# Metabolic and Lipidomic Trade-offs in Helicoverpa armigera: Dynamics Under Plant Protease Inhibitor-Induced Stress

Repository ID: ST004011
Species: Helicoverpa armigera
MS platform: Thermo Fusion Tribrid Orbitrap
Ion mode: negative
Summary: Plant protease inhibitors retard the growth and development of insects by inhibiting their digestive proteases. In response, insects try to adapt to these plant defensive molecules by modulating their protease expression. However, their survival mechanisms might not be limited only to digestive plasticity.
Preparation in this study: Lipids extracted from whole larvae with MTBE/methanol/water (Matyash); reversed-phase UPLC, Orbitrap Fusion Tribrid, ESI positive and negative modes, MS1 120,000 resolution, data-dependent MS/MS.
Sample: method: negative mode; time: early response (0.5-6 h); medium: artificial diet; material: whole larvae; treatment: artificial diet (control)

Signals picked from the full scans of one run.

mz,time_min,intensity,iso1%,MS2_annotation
326.9029,0.10,1.7e5,-,
394.8903,0.12,3.9e5,-,
462.8779,0.13,1.5e5,-,
452.9224,0.49,2.1e5,10,
520.9097,0.49,1.7e5,-,
588.8973,0.49,1.3e5,11,
514.8928,0.50,8.5e4,-,
330.0466,0.53,4.8e5,-,C12H12NO10-
300.0359,0.53,9.0e4,-,
359.0979,0.55,2.9e6,-,
377.0859,0.55,5.2e5,-,
391.1016,0.55,4.6e5,-,
483.0375,0.55,3.7e5,-,
316.7394,0.55,2.0e5,-,
379.0830,0.55,1.7e5,17,
553.1546,0.55,1.7e5,-,C19H34ClO16-
274.0569,0.55,1.3e5,-,
258.0620,0.55,1.1e5,-,
539.1390,0.55,1.0e5,-,
304.0676,0.55,1.0e5,-,
318.7376,0.55,9.0e4,-,
441.0060,0.58,5.2e6,15,
349.0702,0.58,3.6e6,15,
370.9749,0.58,2.1e6,-,
401.1307,0.58,1.4e6,15,
387.1150,0.58,1.1e6,15,
376.0890,0.58,9.2e5,-,
347.9956,0.58,8.3e5,-,
380.7144,0.58,7.0e5,-,
563.1838,0.58,4.6e5,20,
341.1094,0.58,3.5e5,14,
279.0393,0.58,3.5e5,-,
549.1682,0.58,3.4e5,19,
306.9688,0.58,3.0e5,-,
360.7136,0.58,2.8e5,-,
362.7139,0.58,2.6e5,-,
300.9219,0.58,2.3e5,-,
323.0889,0.58,2.1e5,26,
355.1257,0.58,1.5e5,13,
256.0596,0.58,1.4e5,-,
393.0987,0.58,1.3e5,-,
256.0466,0.58,1.2e5,-,
281.0363,0.58,1.2e5,-,
711.2213,0.58,8.3e4,27,
427.0868,0.61,1.0e7,18,
417.1048,0.61,5.9e5,18,
347.0605,0.61,4.6e5,12,
305.0131,0.61,4.3e5,-,
443.0809,0.61,3.3e5,-,
287.0026,0.61,3.1e5,-,
334.0761,0.61,3.1e5,-,C11H13N5NaO6-
293.0495,0.61,3.0e5,-,
302.1015,0.61,2.4e5,-,
243.0627,0.61,2.1e5,8,
267.0739,0.61,1.8e5,9,
521.1523,0.61,1.7e5,26,
282.0848,0.61,1.6e5,-,
319.0288,0.61,1.4e5,-,
487.1793,0.61,9.2e4,-,
308.0757,0.61,9.1e4,-,
431.1197,0.61,8.3e4,-,
329.0883,0.64,8.7e5,16,
459.1630,0.64,8.0e5,23,
264.0285,0.64,2.7e5,9,
289.0683,0.64,2.3e5,12,
442.1361,0.64,2.1e5,24,
471.0769,0.64,1.6e5,-,
485.0926,0.64,1.3e5,-,
461.1312,0.64,1.2e5,-,
312.0955,0.64,1.2e5,18,C11H14N5O6-
266.0888,0.64,1.2e5,-,
318.1175,0.64,1.0e5,-,
229.0236,0.64,9.1e4,-,
325.1259,0.64,8.4e4,-,
359.0994,0.67,2.6e7,16,
432.1518,0.67,1.4e6,20,
418.1363,0.67,5.4e5,18,
478.1729,0.67,4.8e5,24,
313.0935,0.67,3.8e5,15,
443.0606,0.67,3.3e5,16,
444.1884,0.67,2.9e5,-,
287.0445,0.67,2.4e5,11,
421.1372,0.67,8.7e4,21,
333.0944,0.67,8.6e4,-,
527.0225,0.67,8.6e4,-,
403.1253,0.70,3.6e6,18,
263.0413,0.70,1.6e5,-,C9H11O9-
323.0988,0.70,1.5e5,11,C12H19O10-
463.1256,0.70,9.1e4,23,
375.1314,0.70,8.9e4,17,C17H19N4O6-
433.1358,0.70,8.8e4,23,
359.1127,0.70,8.4e4,-,
335.0775,0.73,2.9e5,17,C16H15O8-
393.1772,0.73,2.4e5,20,
481.1358,0.73,2.2e5,24,
341.0517,0.73,1.1e5,-,C14H13O10-
537.2926,0.73,8.3e4,25,
468.1627,0.76,4.1e5,24,
343.2127,0.76,3.1e5,18,C18H31O6-
449.1306,0.76,2.8e5,20,
377.1819,0.76,2.1e5,18,
361.1494,0.76,1.3e5,18,
332.0776,0.76,1.0e5,16,C16H14NO7-
445.1719,0.76,9.7e4,22,
391.1896,0.76,9.3e4,22,
298.0937,0.76,8.5e4,-,
301.0720,0.79,8.5e6,18,C16H13O6-
449.2759,0.79,3.8e5,25,
273.1710,0.79,2.3e5,17,C14H25O5-
275.9973,0.79,1.8e5,11,C12H6NO5S-
508.2684,0.79,1.3e5,27,
439.2817,0.82,2.7e5,25,C23H39N2O6-
987.5182,0.82,2.4e5,52,C49H79O20-
393.2049,0.82,2.3e5,20,C18H34O7P-
596.3213,0.82,2.2e5,27,
347.2439,0.82,1.6e5,17,C18H35O6-
447.2602,0.82,1.5e5,21,C22H39O9-
393.0983,0.82,9.5e4,29,
325.2025,0.85,5.3e5,18,C18H29O5-
345.2283,0.85,4.4e5,20,C18H33O6-
413.1949,0.85,1.8e5,21,
447.1345,0.85,1.3e5,22,
329.2334,0.88,1.1e7,20,
441.2971,0.88,6.3e5,26,C23H41N2O6-
267.0664,0.88,1.4e5,19,
327.2184,0.91,1.7e6,18,C18H31O5-
331.2478,0.91,1.5e6,20,
397.2208,0.91,2.6e5,19,
659.4749,0.91,1.2e5,39,
307.1915,0.91,9.1e4,17,
423.2866,0.94,1.8e6,-,C23H39N2O5-
255.1602,0.94,2.7e5,15,C14H23O4-
399.2864,0.94,1.3e5,25,C21H39N2O5-
283.0612,0.97,1.2e6,18,
257.1759,0.97,4.8e5,14,C14H25O4-
475.2913,0.97,2.7e5,24,C24H43O9-
521.2969,0.97,1.1e5,28,C25H45O11-
457.2444,0.97,8.6e4,19,
431.2648,1.03,6.2e5,25,
580.3258,1.03,5.6e5,31,
492.2732,1.03,3.4e5,24,
578.3102,1.03,3.0e5,27,
421.2709,1.03,2.1e5,24,C23H37N2O5-
490.2577,1.03,1.6e5,25,C23H41NO8P-
443.3126,1.03,1.3e5,24,C23H43N2O6-
534.2278,1.06,2.9e5,30,
377.2097,1.06,1.7e5,19,C18H34O6P-
420.2505,1.06,1.6e5,22,
283.1914,1.06,1.3e5,15,
467.2650,1.06,9.7e4,28,
425.3019,1.09,4.0e5,26,C23H41N2O5-
393.2284,1.09,2.5e5,25,
485.2757,1.09,9.2e4,29,
395.2437,1.12,2.6e6,24,
431.2205,1.12,4.9e5,24,
429.2493,1.12,3.6e5,22,
441.2493,1.12,2.7e5,26,C23H37O8-
285.2071,1.12,2.2e5,19,
259.1914,1.12,1.1e5,15,C14H27O4-
458.2396,1.12,1.0e5,20,
433.2804,1.15,3.8e5,24,C22H41O8-
293.1758,1.15,2.5e5,17,C17H25O4-
287.2228,1.21,9.5e4,17,C16H31O4-
311.2232,1.24,6.0e6,20,C18H31O4-
431.1840,1.24,7.4e5,24,
617.2736,1.24,4.5e5,33,LPI 20:5; C29H47O12P [M-H]-
327.2288,1.24,3.0e5,18,C17H31N2O4-
379.2102,1.24,2.4e5,21,
421.1555,1.24,1.5e5,21,
463.2702,1.24,1.5e5,27,
447.1977,1.24,8.2e4,22,
423.2865,1.27,3.1e6,24,C23H39N2O5-
593.2737,1.27,2.9e6,31,
491.2741,1.27,1.7e5,-,
661.2613,1.27,1.2e5,29,
459.2965,1.27,1.1e5,25,
265.1480,1.30,5.7e5,11,
542.2527,1.32,2.6e5,37,
518.2526,1.35,1.5e6,26,C24H41NO9P-
625.4692,1.35,9.1e4,37,
313.2382,1.38,1.3e7,20,C18H33O4-
297.1530,1.38,9.4e5,16,C16H25O3S-
390.2399,1.38,3.0e5,23,C21H32N3O4-
627.4847,1.38,2.6e5,38,C36H67O8-
353.2445,1.38,1.7e5,19,C19H33N2O4-
349.2151,1.38,1.5e5,21,
550.2229,1.38,1.5e5,29,
309.2076,1.41,8.1e5,19,C18H29O4-
381.2258,1.41,5.2e5,18,C19H34NaO6-
505.2574,1.41,1.7e5,24,LPG 18:3; C24H43O9P [M-H]-
449.2133,1.44,1.7e5,24,
517.2010,1.44,9.1e4,23,
405.2412,1.47,1.5e5,20,
391.2619,1.47,1.1e5,21,
569.2734,1.47,1.1e5,30,LPI 16:1; C25H47O12P [M-H]-
415.2701,1.50,4.3e5,24,
341.2444,1.50,8.8e4,24,C18H33N2O4-
494.2525,1.53,2.0e5,23,C22H41NO9P-
536.2995,1.53,1.3e5,29,LPC 16:2; C24H46NO7P [M+HCOO]-
413.2544,1.53,8.8e4,28,
425.3022,1.59,1.0e6,23,C23H41N2O5-
663.2768,1.59,3.5e5,31,
293.2122,1.59,2.5e5,19,C18H29O3-
731.2644,1.59,1.4e5,31,
309.1745,1.59,1.1e5,13,
379.2602,1.59,8.4e4,24,
595.2897,1.62,1.0e7,29,
586.3160,1.62,1.3e5,33,LPC 20:5; C28H48NO7P [M+HCOO]-
476.2760,1.68,1.8e6,22,C23H43NO7P-
498.2629,1.68,2.5e5,30,LPE 20:5; C25H42NO7P [M-H]-
630.3029,1.74,2.1e5,30,C28H50NNaO11P-
991.5804,1.74,1.3e5,58,
1037.5858,1.74,9.5e4,57,
474.2632,1.75,1.4e7,25,
520.2686,1.75,1.0e7,27,C24H43NO9P-
562.3156,1.75,6.0e6,30,LPC 18:3; C26H48NO7P [M+HCOO]-
311.1688,1.75,1.7e6,17,C17H27O3S-
542.2504,1.75,7.1e5,27,
995.5390,1.75,1.7e5,54,
949.5335,1.75,1.5e5,52,
790.5252,1.75,1.2e5,46,
1070.5595,1.75,9.4e4,55,
315.2540,1.78,2.8e6,19,C18H35O4-
512.2998,1.78,3.5e5,25,LPC 14:0; C22H46NO7P [M+HCOO]-
351.2309,1.78,1.0e5,17,
405.2760,1.84,1.2e6,25,
534.2839,1.84,8.2e4,30,C23H46NNaO9P-
355.2603,1.87,2.0e6,21,C19H35N2O4-
507.2730,1.87,1.1e6,26,
610.2376,1.87,2.5e5,28,
485.0687,1.87,1.4e5,16,
678.2253,1.90,1.1e5,29,
423.2476,1.90,9.8e4,-,
367.2601,1.96,3.7e5,21,
518.2894,1.96,1.7e5,26,C25H45NO8P-
538.3150,1.99,8.8e5,26,
666.0599,1.99,2.8e5,44,
293.1794,1.99,1.7e5,14,
405.2413,1.99,9.8e4,21,
295.2277,2.01,3.6e6,20,C18H31O3-
450.2625,2.01,2.9e5,24,
606.3039,2.01,1.1e5,31,
559.3125,2.01,8.2e4,30,
571.2886,2.04,6.9e5,28,LPI 16:0; C25H49O12P [M-H]-
363.2151,2.04,2.0e5,21,C19H32NaO5-
431.2025,2.04,9.9e4,24,
293.2123,2.07,5.4e5,20,
452.2781,2.10,4.9e5,24,C21H43NO7P-
325.1841,2.13,1.5e6,20,C18H29O3S-
381.2758,2.13,6.2e5,23,
433.2360,2.13,6.1e5,23,C21H38O7P-
496.2681,2.13,3.0e5,25,C22H43NO9P-
393.1716,2.13,9.4e4,19,C19H30NaO5S-
700.3064,2.19,2.7e5,33,
447.2522,2.19,1.1e5,28,
768.2938,2.19,9.5e4,-,
632.3194,2.22,9.1e5,33,C28H52NNaO11P-
564.3039,2.22,2.9e5,29,
1151.6529,2.22,1.6e5,62,
476.2556,2.22,1.4e5,49,
564.2953,2.22,1.0e5,47,
564.3335,2.28,6.5e7,30,C26H50NO7P [M+HCOO]-
476.2806,2.28,5.1e7,25,C23H44NO7P [M-H]-
995.6133,2.28,2.6e6,53,
597.3060,2.28,1.9e6,30,LPI 18:1; C27H51O12P [M-H]-
1083.6653,2.28,1.9e6,57,
504.3105,2.28,4.9e5,25,C25H47NO7P-
554.3042,2.28,2.5e5,26,
1063.6012,2.28,1.9e5,49,
526.3156,2.28,1.5e5,25,
565.3051,2.28,1.3e5,-,
588.3071,2.28,1.3e5,39,
279.2335,2.28,1.1e5,19,
477.2590,2.28,9.0e4,-,
953.5667,2.31,8.1e5,49,
1041.6200,2.34,8.4e4,53,
479.2960,2.37,1.1e5,-,
522.2847,2.40,2.2e6,28,C24H45NO9P-
884.5801,2.43,7.9e5,51,
369.2766,2.43,1.5e5,22,C20H37N2O4-
297.2439,2.46,6.4e5,20,C18H33O3-
893.5845,2.46,4.1e5,57,
815.5933,2.46,3.4e5,49,
926.6272,2.46,3.3e5,52,
596.3356,2.46,9.5e4,33,
407.2927,2.49,1.4e7,26,C23H40N2O4 [M-H]-
485.2828,2.49,6.2e6,32,
443.2691,2.49,1.5e5,27,
470.2896,2.49,9.5e4,25,
407.2807,2.55,1.8e5,-,
407.2770,2.55,1.1e5,-,
544.2667,2.58,5.4e5,28,C26H43NO9P-
552.3319,2.58,9.2e4,25,
485.2678,2.58,8.3e4,-,
509.2886,2.64,2.3e5,26,
475.2823,2.64,2.0e5,-,
612.2536,2.72,1.9e5,29,
680.2410,2.72,9.5e4,31,
581.3150,2.75,1.1e5,-,
339.1998,2.81,3.7e5,22,
561.3285,2.81,1.8e5,33,
366.2647,2.87,9.1e4,23,
372.2753,2.93,1.4e5,21,
540.3310,2.99,7.2e6,28,
608.3179,2.99,5.2e5,28,C26H52NNaO11P-
676.3055,2.99,2.5e5,29,
744.2931,2.99,1.4e5,31,
453.2816,3.02,1.2e5,-,
435.2514,3.11,3.5e5,22,
383.2914,3.16,3.6e6,23,C21H39N2O4-
451.2788,3.16,2.7e5,-,
519.2661,3.16,1.2e5,-,
587.2536,3.16,8.4e4,35,
347.1713,3.19,9.8e4,11,
770.3089,3.22,1.3e5,-,
634.3340,3.25,8.9e5,31,C28H54NNaO11P-
702.3215,3.25,3.3e5,33,
1087.6947,3.31,3.8e5,54,
556.3181,3.31,1.5e5,28,C26H52ClNO7P-
566.3473,3.33,2.2e7,30,C26H52NO7P [M+HCOO]-
452.2784,3.33,6.2e5,-,LPE 16:0; C21H44NO7P [M-H]-
506.3252,3.33,1.4e5,26,
1067.6299,3.33,1.3e5,55,
1155.6822,3.33,1.0e5,66,
478.2943,3.36,1.6e7,25,
999.6424,3.36,4.2e5,53,
957.5957,3.36,1.4e5,53,
546.2815,3.47,5.8e5,27,
470.3490,3.50,9.5e4,30,
409.3072,3.56,4.2e6,26,C23H41N2O4-
545.2824,3.56,1.1e5,-,
477.2961,3.59,2.6e5,-,
614.2688,3.65,2.1e5,28,
682.2562,3.68,1.1e5,33,
592.3619,3.71,1.7e5,32,LPC 20:2; C28H54NO7P [M+HCOO]-
395.2434,3.83,1.0e5,24,
599.3199,3.83,8.5e4,35,LPI 18:0; C27H53O12P [M-H]-
554.3459,3.86,2.2e5,28,
269.2120,3.89,2.6e5,18,C16H29O3-
447.0915,3.92,1.4e5,15,
495.2418,3.95,9.7e4,27,
563.3434,4.03,1.5e5,32,
529.2803,4.14,1.6e5,31,
519.2514,4.14,1.2e5,30,
485.2821,4.36,7.5e5,29,
389.2461,4.36,4.6e5,23,
399.2748,4.36,4.5e5,24,
653.4058,4.77,4.2e5,44,
621.3275,4.77,2.6e5,36,
568.3619,4.83,6.9e5,30,
271.2278,4.83,6.6e5,19,C16H31O3-
769.4145,4.89,2.4e5,44,C41H60F3O10-
783.3341,4.95,1.3e5,45,
701.4272,4.98,3.9e6,45,C40H61O10-
655.4216,4.98,1.6e6,43,C39H59O8-
691.3986,4.98,1.3e6,42,
815.4044,4.98,4.0e5,57,
681.2965,4.98,3.7e5,37,
718.4171,4.98,3.5e5,42,
795.2737,4.98,2.7e5,48,
485.2824,5.01,5.0e5,34,
327.1267,5.04,4.1e5,10,
449.3119,5.04,2.3e5,24,
554.3279,5.04,1.3e5,39,
411.3227,5.04,8.8e4,26,
439.2831,5.04,8.6e4,27,
378.3011,5.07,1.0e5,27,
372.1243,5.07,8.7e4,13,
497.2576,5.13,3.6e5,29,
480.3092,5.22,5.1e5,25,
568.3617,5.25,4.8e5,30,
613.3511,5.25,8.4e4,37,
623.3797,5.28,4.4e5,36,
297.2432,5.31,4.1e5,19,C18H33O3-
585.3576,5.37,2.8e5,32,
575.3288,5.37,1.6e5,30,
699.3350,5.37,1.0e5,38,
523.2731,5.45,8.2e4,30,
463.2885,5.54,8.7e4,30,
365.2460,5.57,9.0e4,24,
514.8928,5.60,1.6e5,10,
375.2748,5.60,1.6e5,22,
656.8848,5.60,1.5e5,-,
582.8804,5.60,1.2e5,-,
650.8680,5.60,9.3e4,14,
401.2904,5.66,5.3e5,26,
724.8723,5.66,9.2e4,-,
392.3167,5.69,2.6e5,26,
597.3279,5.69,9.6e4,39,
513.3581,5.72,5.6e5,34,C32H49O5-
581.3457,5.75,8.6e4,34,
310.9307,5.81,8.9e4,9,
391.2617,5.84,7.5e5,22,
378.9180,5.84,1.7e5,-,
446.9054,5.84,1.5e5,-,
452.9223,5.87,5.4e5,8,
384.9349,5.87,4.7e5,7,
316.9475,5.87,4.6e5,6,
520.9097,5.87,3.9e5,-,
248.9602,5.87,2.7e5,-,
